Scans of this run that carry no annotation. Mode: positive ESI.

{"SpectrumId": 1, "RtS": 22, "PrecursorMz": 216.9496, "mz_array": [79.9449, 80.0535, 89.0428, 98.9764, 108.9614, 110.9726, 116.9862, 118.9203, 126.9730, 128.9847, 134.9998, 144.9853, 153.0082, 158.9225, 162.9945, 163.9925, 171.0232, 172.9560, 181.0036, 182.9637, 184.9535, 189.0369, 190.9639, 190.9865, 191.0395, 191.9886, 192.9950, 205.0114], "intensity_array": [9, 9, 9, 17, 30, 9, 24, 12, 12, 11, 18, 12, 27, 9, 100, 9, 9, 11, 16, 20, 9, 27, 17, 60, 9, 13, 9, 11]}

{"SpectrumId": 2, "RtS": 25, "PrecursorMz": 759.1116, "mz_array": [121.0638, 122.0684, 138.0896, 540.0063, 622.0283, 623.0294], "intensity_array": [38, 3, 11, 4, 100, 19]}

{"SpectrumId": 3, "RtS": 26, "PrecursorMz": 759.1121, "mz_array": [121.0640, 122.0670, 138.0896, 540.0066, 622.0282, 623.0320], "intensity_array": [44, 5, 12, 5, 100, 16]}

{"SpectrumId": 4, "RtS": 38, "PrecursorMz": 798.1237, "mz_array": [160.0749, 161.0789, 177.1012, 622.0272], "intensity_array": [100, 11, 8, 10]}

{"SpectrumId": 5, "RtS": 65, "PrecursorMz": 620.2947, "mz_array": [125.9905, 204.9732, 269.9360, 287.9459, 289.9407, 290.9272, 291.9395, 311.9467, 329.9594, 331.9532, 333.9489, 351.9593, 352.9460, 353.9594, 373.9673, 391.9730, 393.9692, 395.9670, 413.9760, 415.9717, 455.9871, 457.9828, 475.9926, 477.9882, 540.0063, 541.0066, 558.0167, 559.0220], "intensity_array": [5, 6, 5, 6, 8, 12, 4, 4, 6, 16, 5, 8, 4, 5, 5, 7, 26, 7, 14, 15, 23, 7, 22, 39, 100, 9, 38, 4]}

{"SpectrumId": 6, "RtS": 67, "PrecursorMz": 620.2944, "mz_array": [125.9912, 186.9625, 245.9372, 248.9811, 269.9363, 287.9464, 289.9429, 290.9273, 291.9403, 311.9445, 329.9569, 331.9533, 333.9505, 351.9592, 353.9556, 373.9651, 393.9708, 395.9637, 413.9760, 415.9722, 455.9865, 457.9836, 475.9938, 477.9896, 478.9871, 540.0051, 541.0075, 558.0151], "intensity_array": [6, 5, 4, 5, 7, 5, 8, 4, 6, 5, 5, 15, 4, 13, 6, 5, 23, 6, 14, 17, 23, 5, 27, 41, 4, 100, 9, 32]}

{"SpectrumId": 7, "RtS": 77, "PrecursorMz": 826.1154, "mz_array": [113.0559, 146.0576, 159.0853, 187.9409, 188.0201, 188.0702, 189.0718, 205.0966, 206.0982, 211.0890, 350.0818, 395.0759, 415.1672, 436.2224, 448.2072, 460.2303, 475.9830, 506.1666, 536.9288, 622.0264, 622.4434, 623.0261, 624.0416, 644.0051, 682.5995, 697.0828], "intensity_array": [4, 5, 5, 5, 4, 29, 4, 13, 6, 5, 4, 4, 4, 4, 5, 5, 3, 5, 4, 100, 5, 13, 5, 5, 5, 4]}

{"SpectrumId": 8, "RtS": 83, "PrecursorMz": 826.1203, "mz_array": [72.0723, 130.0884, 188.0690, 189.0751, 204.0886, 205.0768, 205.0963, 206.0999, 240.0894, 285.0996, 374.9970, 376.1779, 409.9254, 415.9752, 424.0066, 540.0225, 558.0071, 588.4948, 622.0267, 622.9591, 623.0381, 644.0154, 711.9567, 787.2586], "intensity_array": [8, 9, 48, 13, 8, 13, 24, 8, 8, 7, 8, 7, 8, 8, 8, 7, 9, 7, 100, 5, 16, 8, 5, 9]}

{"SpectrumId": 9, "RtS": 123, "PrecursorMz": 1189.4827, "mz_array": [337.2512, 460.2513, 462.2663, 463.2695, 464.2651, 478.2611, 479.2640, 480.2769, 481.2801, 496.2710, 497.2754, 498.2872, 499.2909, 514.2814, 515.2863, 516.2968, 517.3007, 1011.5652, 1013.5755, 1014.5789, 1029.5676, 1030.5737, 1031.5836, 1032.5905, 1093.5305, 1109.5281, 1111.5430, 1112.5442], "intensity_array": [9, 12, 100, 27, 7, 33, 9, 71, 16, 12, 5, 64, 15, 19, 7, 16, 4, 6, 11, 5, 11, 7, 13, 6, 4, 6, 8, 4]}

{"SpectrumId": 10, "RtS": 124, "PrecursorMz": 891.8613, "mz_array": [208.0636, 319.2405, 335.2364, 337.2515, 338.2548, 460.2508, 462.2662, 463.2694, 464.2657, 478.2607, 479.2654, 480.2769, 481.2796, 482.2779, 496.2691, 498.2863, 499.2901, 514.2843, 516.2970], "intensity_array": [4, 4, 4, 19, 4, 7, 100, 28, 7, 14, 4, 38, 10, 3, 3, 22, 7, 3, 5]}

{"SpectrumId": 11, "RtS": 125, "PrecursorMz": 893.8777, "mz_array": [126.0211, 319.2408, 337.2516, 338.2548, 462.2660, 463.2687, 464.2664, 478.2610, 480.2760, 481.2790, 482.2783, 498.2870, 499.2885, 516.2974], "intensity_array": [3, 4, 23, 6, 100, 29, 8, 5, 44, 14, 4, 23, 8, 4]}

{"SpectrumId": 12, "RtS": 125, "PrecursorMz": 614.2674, "mz_array": [126.0209, 159.1152, 199.1465, 208.0639, 209.1312, 213.1617, 227.1429, 227.1777, 319.2413, 337.2518, 338.2551, 352.1561, 462.2657, 463.2689, 464.2665, 480.2752, 481.2765, 498.2853], "intensity_array": [9, 4, 4, 9, 5, 5, 10, 4, 14, 38, 13, 3, 100, 27, 9, 18, 5, 4]}

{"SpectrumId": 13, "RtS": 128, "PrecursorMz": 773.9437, "mz_array": [126.0214, 159.1154, 161.1325, 208.0626, 319.2404, 337.2515, 338.2558, 355.2614, 356.2657, 450.2662, 462.2662, 463.2693, 464.2668, 480.2764, 481.2787, 482.2774, 498.2870, 499.2938], "intensity_array": [34, 4, 5, 5, 6, 27, 7, 16, 4, 4, 54, 15, 5, 100, 31, 9, 12, 3]}

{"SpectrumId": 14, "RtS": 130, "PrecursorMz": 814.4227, "mz_array": [126.0203, 208.0649, 227.1426, 229.1532, 241.1918, 319.2395, 320.2464, 335.2371, 337.2509, 338.2542, 352.1549, 353.2448, 355.2634, 460.2480, 462.2654, 463.2700, 464.2688, 478.2620, 479.2644, 480.2769, 481.2811, 482.2849, 496.2725, 497.2757, 498.2871, 515.2761, 516.2938, 537.3911], "intensity_array": [21, 9, 5, 5, 5, 6, 5, 5, 30, 7, 5, 7, 13, 6, 100, 30, 11, 15, 7, 78, 28, 7, 6, 5, 19, 5, 5, 5]}

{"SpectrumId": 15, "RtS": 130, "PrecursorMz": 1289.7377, "mz_array": [126.0217, 128.0198, 355.2659, 460.2551, 462.2643, 463.2702, 464.2671, 478.2600, 479.2638, 480.1865, 480.2767, 481.2810, 482.2782, 483.2862, 496.2704, 497.2751, 498.2846, 499.2910, 514.2837, 515.2864, 516.2903, 517.2916, 1013.5768, 1029.5812, 1030.5763, 1031.5823, 1032.5667, 1033.5886], "intensity_array": [9, 4, 8, 6, 35, 4, 5, 26, 14, 4, 100, 39, 17, 5, 28, 8, 31, 7, 20, 9, 10, 4, 4, 12, 5, 17, 9, 8]}

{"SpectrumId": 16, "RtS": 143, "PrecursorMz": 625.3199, "mz_array": [180.1018, 335.1584, 393.9688, 455.9850, 475.9923, 477.9890, 500.2358, 540.0050, 541.0081, 558.0137, 622.0276, 623.0308], "intensity_array": [6, 4, 4, 3, 3, 7, 4, 13, 4, 5, 100, 32]}

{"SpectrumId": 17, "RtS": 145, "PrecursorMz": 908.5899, "mz_array": [126.0217, 201.1621, 339.2667, 462.2673, 464.2820, 465.2856, 466.2836, 482.2918, 483.2936], "intensity_array": [4, 4, 5, 4, 100, 28, 8, 13, 3]}

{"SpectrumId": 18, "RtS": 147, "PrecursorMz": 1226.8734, "mz_array": [337.2521, 355.2635, 356.2663, 373.2742, 374.2769, 375.2799, 391.2838, 392.2863, 409.2932, 817.5797, 818.5836], "intensity_array": [4, 66, 15, 100, 24, 3, 17, 4, 3, 6, 3]}

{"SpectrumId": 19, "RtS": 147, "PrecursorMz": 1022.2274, "mz_array": [337.2520, 355.2629, 356.2665, 357.2701, 373.2732, 374.2765, 375.2776, 391.2833, 392.2855], "intensity_array": [7, 81, 20, 4, 100, 23, 3, 12, 4]}

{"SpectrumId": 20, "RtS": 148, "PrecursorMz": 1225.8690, "mz_array": [337.2517, 355.2633, 356.2659, 373.2741, 374.2768, 391.2834, 392.2867, 817.5802], "intensity_array": [5, 59, 13, 100, 27, 16, 4, 4]}

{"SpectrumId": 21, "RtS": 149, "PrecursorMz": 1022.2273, "mz_array": [119.0840, 137.0617, 147.1150, 159.1172, 175.1437, 213.1623, 337.2517, 338.2479, 343.2595, 345.2728, 355.2616, 356.2649, 357.2732, 373.2715, 374.2752, 375.2775, 391.2830, 817.5727], "intensity_array": [4, 4, 6, 4, 3, 4, 11, 3, 4, 3, 100, 23, 6, 93, 30, 7, 18, 4]}

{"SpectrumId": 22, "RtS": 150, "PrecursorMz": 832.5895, "mz_array": [245.1524, 271.1685, 317.2234, 335.2362, 336.2403, 353.2464, 354.2504, 355.2603, 356.2656, 371.2567, 372.2601, 373.2722, 374.2733, 389.2680, 390.2710, 391.2776, 407.2776, 408.2818, 409.2831, 424.3045, 425.3083, 429.2603, 430.2624, 447.2704], "intensity_array": [6, 10, 3, 17, 5, 85, 22, 19, 4, 80, 17, 20, 5, 100, 26, 7, 65, 20, 4, 22, 6, 26, 4, 3]}

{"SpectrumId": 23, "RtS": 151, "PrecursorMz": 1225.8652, "mz_array": [337.2517, 353.2465, 355.2629, 356.2660, 371.2568, 373.2738, 374.2766, 375.2788, 389.2678, 391.2839, 392.2869, 407.2782, 817.5806, 818.5833], "intensity_array": [4, 5, 45, 12, 7, 100, 21, 4, 9, 81, 20, 9, 11, 6]}

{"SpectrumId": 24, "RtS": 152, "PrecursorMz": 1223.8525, "mz_array": [337.2513, 353.2459, 355.2629, 356.2658, 371.2574, 373.2734, 374.2761, 389.2685, 391.2840, 392.2867, 407.2778, 817.5803, 818.5837], "intensity_array": [5, 3, 44, 10, 5, 100, 20, 5, 83, 16, 6, 11, 5]}

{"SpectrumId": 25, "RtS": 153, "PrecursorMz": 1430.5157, "mz_array": [337.2515, 355.2626, 356.2658, 373.2729, 374.2764, 375.2788, 391.2832, 392.2863, 393.2889, 407.2779, 817.5797, 818.5829, 819.5864], "intensity_array": [4, 38, 10, 89, 26, 4, 100, 27, 4, 5, 25, 14, 5]}

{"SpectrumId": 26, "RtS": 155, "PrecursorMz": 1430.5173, "mz_array": [159.1163, 337.2501, 343.2611, 353.2476, 355.2627, 356.2675, 359.2590, 369.2430, 371.2579, 372.2603, 373.2731, 374.2760, 375.2765, 387.2494, 389.2674, 390.2700, 391.2821, 392.2869, 393.2909, 405.2613, 406.2639, 407.2789, 408.2820, 409.2892, 410.2959, 817.5812, 818.5813, 819.5883], "intensity_array": [4, 8, 4, 11, 62, 18, 4, 4, 15, 5, 100, 37, 6, 5, 31, 10, 85, 28, 4, 19, 9, 87, 22, 24, 3, 17, 9, 5]}

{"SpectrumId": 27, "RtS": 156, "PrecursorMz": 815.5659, "mz_array": [159.1167, 335.2362, 337.2512, 343.2623, 353.2474, 354.2507, 355.2624, 356.2656, 371.2577, 372.2607, 373.2735, 374.2763, 389.2679, 390.2714, 391.2805, 407.2784, 408.2808], "intensity_array": [3, 11, 4, 8, 48, 10, 47, 9, 34, 9, 100, 16, 41, 9, 5, 24, 5]}

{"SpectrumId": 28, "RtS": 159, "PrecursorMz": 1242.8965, "mz_array": [355.2630, 356.2660, 373.2742, 374.2773, 391.2834, 426.3216, 427.3244, 431.2761, 799.5712, 817.5815, 818.5842, 819.5865], "intensity_array": [20, 5, 100, 21, 9, 55, 12, 4, 4, 26, 12, 3]}

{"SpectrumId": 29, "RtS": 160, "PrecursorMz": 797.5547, "mz_array": [207.1379, 245.1542, 247.1685, 335.2349, 337.2518, 353.2469, 354.2489, 355.2625, 356.2661, 357.2682, 371.2568, 373.2727, 374.2760, 389.2672, 390.2713], "intensity_array": [3, 3, 5, 3, 6, 16, 4, 100, 25, 3, 10, 71, 19, 15, 4]}

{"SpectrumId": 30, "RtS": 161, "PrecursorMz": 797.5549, "mz_array": [147.1167, 161.1315, 213.1628, 245.1530, 247.1680, 335.2361, 337.2513, 353.2470, 355.2625, 356.2653, 357.2749, 371.2578, 373.2731, 374.2756, 389.2681, 390.2717], "intensity_array": [3, 4, 4, 4, 6, 5, 6, 18, 100, 23, 5, 11, 83, 16, 17, 4]}

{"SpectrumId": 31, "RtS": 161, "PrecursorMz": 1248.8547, "mz_array": [355.2634, 356.2664, 357.2684, 373.2730, 374.2768, 375.2804, 376.2827, 391.2826, 392.2852, 426.3209, 427.3224, 428.3275, 429.2616, 431.2763, 432.2790, 433.2837, 449.2845, 450.2909, 799.5682, 800.5755, 817.5796, 818.5845, 819.5888, 820.5902, 839.5624, 840.5657, 841.5690], "intensity_array": [30, 18, 5, 74, 51, 15, 4, 9, 5, 32, 25, 10, 3, 100, 23, 5, 14, 5, 4, 5, 9, 23, 13, 7, 23, 14, 6]}

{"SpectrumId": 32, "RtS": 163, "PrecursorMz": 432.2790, "mz_array": [105.0677, 109.1028, 119.0829, 121.1002, 132.0834, 133.0990, 135.1156, 137.0968, 143.0864, 145.0970, 147.1152, 149.1340, 155.0896, 157.1000, 159.1161, 161.1298, 165.1399, 175.1485, 200.1486, 202.1693, 214.1654, 215.1812, 217.1930, 271.2017, 397.3093, 415.3187, 430.2549, 432.2803], "intensity_array": [28, 25, 35, 20, 16, 20, 26, 30, 19, 25, 40, 23, 31, 19, 18, 41, 16, 19, 18, 31, 19, 20, 21, 16, 27, 24, 27, 100]}

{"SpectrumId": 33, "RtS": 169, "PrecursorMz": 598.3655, "mz_array": [180.1021, 181.1050, 303.1695, 304.1724], "intensity_array": [100, 17, 11, 4]}

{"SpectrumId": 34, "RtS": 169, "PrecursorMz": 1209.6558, "mz_array": [202.0834, 313.1512, 314.1547, 315.1662, 325.1512, 326.1557, 327.1688, 615.3140, 616.3177, 617.3284, 618.3333, 619.3399], "intensity_array": [4, 36, 8, 5, 22, 4, 4, 100, 36, 40, 13, 6]}

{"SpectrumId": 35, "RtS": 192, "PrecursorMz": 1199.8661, "mz_array": [415.2818, 416.2849, 417.2860, 433.2923, 434.2953, 807.5719, 808.5755], "intensity_array": [100, 26, 4, 22, 6, 14, 8]}

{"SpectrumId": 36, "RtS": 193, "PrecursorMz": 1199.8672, "mz_array": [415.2819, 416.2849, 417.2883, 433.2917, 434.2955, 807.5730, 808.5770], "intensity_array": [100, 24, 4, 24, 6, 15, 8]}

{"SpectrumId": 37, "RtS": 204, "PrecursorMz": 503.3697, "mz_array": [109.0521, 109.1022, 115.0700, 119.0811, 124.0238, 131.0875, 133.0786, 167.0674, 173.1299, 187.0712, 197.1304, 206.1123, 207.1297, 208.0076, 239.2016, 241.1306, 259.2324, 264.2664, 294.1693, 321.2600, 339.2414, 400.1748, 443.2820, 445.2375, 485.3535, 486.3671, 501.3509, 503.3706], "intensity_array": [4, 4, 4, 6, 4, 4, 4, 4, 6, 5, 6, 4, 4, 4, 5, 6, 4, 6, 4, 5, 4, 4, 4, 8, 10, 5, 7, 100]}

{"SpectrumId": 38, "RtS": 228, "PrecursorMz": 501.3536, "mz_array": [69.9729, 104.1071, 125.0016, 127.0785, 138.0612, 146.9792, 151.9831, 153.0110, 172.9456, 179.1733, 184.0751, 186.0770, 191.1055, 209.1154, 213.0350, 215.1826, 218.1548, 242.1428, 281.2194, 429.1892, 443.2557, 444.2660, 445.2686, 470.2558, 483.3510, 490.3476, 499.3343, 501.3540], "intensity_array": [2, 6, 5, 3, 3, 3, 2, 3, 3, 3, 6, 4, 2, 2, 3, 2, 3, 3, 3, 3, 9, 3, 7, 3, 4, 3, 3, 100]}

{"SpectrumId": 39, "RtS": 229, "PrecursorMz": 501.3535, "mz_array": [86.0958, 95.0858, 101.9393, 104.1058, 105.1112, 106.0665, 121.1050, 133.0350, 137.0872, 151.0593, 164.0159, 184.0721, 197.1280, 199.1462, 204.1314, 218.1548, 244.0927, 277.1782, 296.2043, 315.2374, 443.2563, 444.2544, 445.2661, 446.2759, 459.2481, 483.3439, 499.3286, 501.3548], "intensity_array": [4, 3, 3, 10, 6, 4, 3, 3, 3, 3, 3, 5, 3, 3, 3, 3, 4, 5, 3, 3, 8, 4, 7, 4, 7, 5, 6, 100]}

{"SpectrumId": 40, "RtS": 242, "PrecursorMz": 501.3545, "mz_array": [101.0406, 104.0980, 106.0515, 117.9915, 129.1070, 140.0699, 144.0637, 159.1232, 161.1341, 167.0726, 184.0694, 200.1536, 215.1378, 217.1590, 218.1579, 227.1700, 256.1064, 271.9501, 303.9799, 327.2892, 337.2768, 443.2343, 445.1565, 454.2611, 485.3593, 499.3740, 499.4427, 501.3495], "intensity_array": [5, 6, 5, 6, 6, 7, 5, 7, 7, 6, 6, 6, 6, 5, 7, 6, 6, 7, 5, 6, 8, 6, 5, 6, 8, 12, 6, 100]}

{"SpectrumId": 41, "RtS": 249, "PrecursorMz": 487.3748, "mz_array": [107.0839, 116.0706, 126.0190, 145.1029, 152.0961, 158.1125, 158.9675, 229.1251, 242.9958, 262.1198, 273.1435, 296.2422, 328.2295, 382.3718, 451.2611, 469.3666, 487.3762], "intensity_array": [4, 4, 5, 5, 4, 5, 5, 4, 5, 4, 5, 5, 3, 4, 5, 8, 100]}

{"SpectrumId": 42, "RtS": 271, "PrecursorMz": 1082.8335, "mz_array": [146.9795, 164.9938, 184.0702, 440.4173, 458.3311, 526.3360, 575.4954, 577.5193, 578.5242, 599.4328, 599.5036, 600.5049, 601.5094, 721.4766, 722.4833, 723.3583, 723.4903, 724.4932, 725.4871, 725.5626, 780.5555, 781.5137, 781.5549, 782.5657, 783.4647, 783.5693, 784.5651, 785.5933], "intensity_array": [29, 8, 4, 4, 4, 4, 4, 12, 8, 5, 33, 14, 4, 5, 4, 5, 27, 14, 9, 4, 8, 5, 5, 100, 5, 61, 12, 6]}

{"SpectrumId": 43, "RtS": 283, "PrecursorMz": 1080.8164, "mz_array": [109.1020, 146.9809, 164.9799, 168.0754, 185.0787, 232.1462, 263.2332, 343.2288, 575.5087, 577.1641, 577.5276, 578.5244, 597.4844, 599.4945, 600.5056, 663.3627, 723.4941, 724.4932, 725.5032, 756.4928, 756.5549, 780.5442, 781.5554, 782.5645, 783.5635, 784.5746, 840.5701, 1049.7217], "intensity_array": [5, 24, 5, 6, 5, 4, 5, 5, 5, 5, 9, 9, 7, 29, 11, 6, 39, 12, 5, 5, 5, 16, 11, 100, 50, 9, 5, 4]}

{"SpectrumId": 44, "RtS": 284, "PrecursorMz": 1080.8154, "mz_array": [86.0971, 146.9813, 155.0082, 164.9904, 204.0863, 343.2281, 430.9320, 575.4849, 577.5237, 578.5226, 599.5051, 600.5000, 616.3303, 617.3499, 721.4744, 722.4731, 723.4955, 724.5034, 725.5146, 756.5469, 780.5548, 781.5508, 782.4399, 782.5646, 783.5680, 784.4457, 784.5721, 784.6577], "intensity_array": [9, 48, 7, 12, 7, 10, 7, 9, 15, 8, 28, 17, 8, 7, 10, 7, 42, 25, 8, 9, 16, 19, 9, 100, 42, 7, 20, 10]}

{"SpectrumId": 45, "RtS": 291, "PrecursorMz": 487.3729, "mz_array": [120.0117, 159.1206, 161.1340, 169.0940, 189.0894, 197.0830, 241.1578, 272.1272, 321.2784, 345.2440, 428.1665, 484.3426, 485.3284, 485.3600, 487.3734], "intensity_array": [4, 5, 5, 4, 4, 13, 4, 4, 4, 4, 4, 2, 5, 11, 100]}

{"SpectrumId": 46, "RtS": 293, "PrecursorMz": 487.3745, "mz_array": [111.1332, 147.0784, 177.0534, 184.0755, 197.0755, 213.0611, 238.2448, 299.2589, 306.1743, 312.2814, 321.2802, 323.2427, 435.4125, 445.0469, 484.3628, 485.3470], "intensity_array": [64, 68, 47, 51, 45, 64, 57, 58, 64, 58, 100, 60, 85, 60, 64, 85]}

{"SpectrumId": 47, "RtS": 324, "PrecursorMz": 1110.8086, "mz_array": [86.0948, 146.9809, 164.9903, 184.0751, 467.2420, 478.3299, 526.3267, 577.5135, 578.5134, 597.4692, 599.5029, 600.4729, 600.5094, 697.4932, 722.4973, 723.4208, 723.4911, 724.4954, 725.4041, 725.4880, 757.5499, 780.5582, 781.5513, 782.3858, 782.5667, 783.4565, 783.5695, 784.5811], "intensity_array": [3, 30, 6, 6, 8, 4, 4, 11, 5, 4, 22, 5, 11, 4, 4, 5, 30, 23, 4, 4, 5, 5, 5, 4, 100, 4, 48, 12]}

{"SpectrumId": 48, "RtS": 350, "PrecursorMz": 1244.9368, "mz_array": [86.0949, 146.9819, 164.9899, 577.5121, 599.5018, 600.5092, 722.4731, 723.4915, 724.4933, 725.4943, 780.5570, 781.5534, 782.4562, 782.5679, 782.7054, 783.5686, 784.5715, 785.5503], "intensity_array": [5, 21, 4, 7, 12, 8, 4, 25, 11, 3, 6, 4, 3, 100, 3, 46, 18, 5]}

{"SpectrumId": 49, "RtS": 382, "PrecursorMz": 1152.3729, "mz_array": [86.0956, 146.9819, 149.1342, 184.0734, 185.0777, 198.0897, 551.5042, 552.5130, 577.5159, 578.5161, 599.4973, 600.4573, 600.4993, 697.4731, 723.4885, 724.4957, 756.5530, 757.5755, 760.5787, 761.5784, 768.5571, 780.5377, 781.5322, 782.4760, 782.5638, 783.5652, 784.5793, 788.5624], "intensity_array": [5, 22, 7, 100, 14, 5, 5, 5, 6, 4, 11, 5, 8, 5, 17, 17, 15, 7, 21, 14, 5, 5, 7, 6, 42, 38, 7, 4]}

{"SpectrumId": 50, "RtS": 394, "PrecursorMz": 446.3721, "mz_array": [95.0866, 109.1042, 137.0959, 149.0939, 150.0986, 152.0838, 163.1080, 164.0839, 165.0905, 166.0937, 177.0920, 191.1068, 205.1207, 206.1286, 213.1274, 218.1324, 231.1358, 428.2842, 428.3648, 429.3663], "intensity_array": [4, 7, 5, 9, 4, 3, 4, 33, 100, 16, 5, 3, 14, 3, 3, 3, 5, 4, 30, 16]}

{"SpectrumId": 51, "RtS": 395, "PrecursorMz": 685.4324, "mz_array": [135.1033, 150.0938, 154.1215, 173.1238, 177.0950, 184.0575, 217.1193, 238.2571, 239.1494, 264.2715, 265.1623, 265.2696, 282.2444, 282.2765, 283.2858, 300.2887, 308.2867, 342.3051, 349.2518, 496.2461, 553.3274, 553.3677, 609.3941, 627.3772, 665.4503, 665.6247, 666.6333, 685.4370], "intensity_array": [5, 4, 5, 5, 5, 5, 4, 5, 4, 6, 6, 4, 3, 8, 3, 4, 4, 5, 6, 3, 3, 3, 4, 5, 4, 3, 3, 100]}

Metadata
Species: Mus musculus
MS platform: impact
This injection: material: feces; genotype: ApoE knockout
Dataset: ApoE-Knockout Mice Hypoxia Antibiotics
Accession: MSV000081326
